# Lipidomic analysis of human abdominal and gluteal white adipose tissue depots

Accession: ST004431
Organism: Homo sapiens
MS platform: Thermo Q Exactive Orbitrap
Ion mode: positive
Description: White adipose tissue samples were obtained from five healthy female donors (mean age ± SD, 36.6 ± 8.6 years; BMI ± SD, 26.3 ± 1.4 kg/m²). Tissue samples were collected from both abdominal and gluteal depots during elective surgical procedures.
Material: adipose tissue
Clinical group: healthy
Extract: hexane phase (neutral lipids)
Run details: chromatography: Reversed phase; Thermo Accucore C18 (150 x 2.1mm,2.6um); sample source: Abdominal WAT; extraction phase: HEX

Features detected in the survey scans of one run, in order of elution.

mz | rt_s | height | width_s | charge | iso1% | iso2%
744.0694 | 2001 | 5.0e4 | 39 | - | - | -
532.8628 | 2003 | 4.6e4 | 68 | - | - | -
292.9430 | 2006 | 5.6e4 | 70 | - | - | -
735.2638 | 2006 | 4.1e4 | 38 | - | - | -
266.9282 | 2006 | 3.4e4 | 33 | - | - | -
284.9389 | 2009 | 4.0e4 | 57 | - | - | -
376.8720 | 2009 | 3.8e4 | 30 | - | - | -
280.9940 | 2009 | 3.7e4 | 30 | - | - | -
253.1442 | 2009 | 3.4e4 | 73 | - | - | -
531.4104 | 2009 | 3.3e4 | 27 | - | - | -
578.5240 | 2012 | 3.1e4 | 38 | - | - | -
614.5044 | 2012 | 3.0e4 | 24 | - | - | -
464.8746 | 2014 | 7.8e4 | 68 | - | - | -
486.8089 | 2014 | 4.4e4 | 41 | - | - | -
630.0665 | 2014 | 3.7e4 | 19 | - | - | -
527.8346 | 2014 | 3.1e4 | 27 | - | - | -
684.7544 | 2014 | 3.0e4 | 16 | - | - | -
367.9647 | 2017 | 6.4e4 | 83 | - | - | -
348.9331 | 2017 | 5.3e4 | 75 | - | - | -
456.9444 | 2017 | 4.3e4 | 57 | - | - | -
459.8477 | 2017 | 3.8e4 | 43 | - | - | -
546.8659 | 2017 | 3.6e4 | 46 | - | - | -
370.9158 | 2020 | 3.6e4 | 35 | - | - | -
284.2228 | 2020 | 3.4e4 | 48 | - | - | -
269.1391 | 2020 | 3.3e4 | 33 | - | - | -
325.9176 | 2023 | 3.8e4 | 30 | - | - | -
430.8747 | 2025 | 4.9e4 | 88 | - | - | -
699.5983 | 2025 | 3.4e4 | 30 | - | - | -
440.3188 | 2031 | 4.2e4 | 86 | - | - | -
285.1704 | 2031 | 3.3e4 | 60 | - | - | -
610.8104 | 2033 | 5.2e4 | 83 | - | - | -
445.9609 | 2033 | 4.3e4 | 70 | - | - | -
637.4049 | 2036 | 4.7e4 | 13 | - | - | -
313.9616 | 2036 | 3.3e4 | 32 | - | - | -
342.3739 | 2036 | 3.0e4 | 16 | - | - | -
508.3700 | 2036 | 2.9e4 | 24 | - | - | -
593.3789 | 2041 | 4.6e4 | 37 | - | - | -
300.2624 | 2041 | 3.9e4 | 46 | - | - | -
542.8234 | 2044 | 4.2e4 | 72 | - | - | -
906.7780 | 2044 | 3.7e4 | 16 | - | - | -
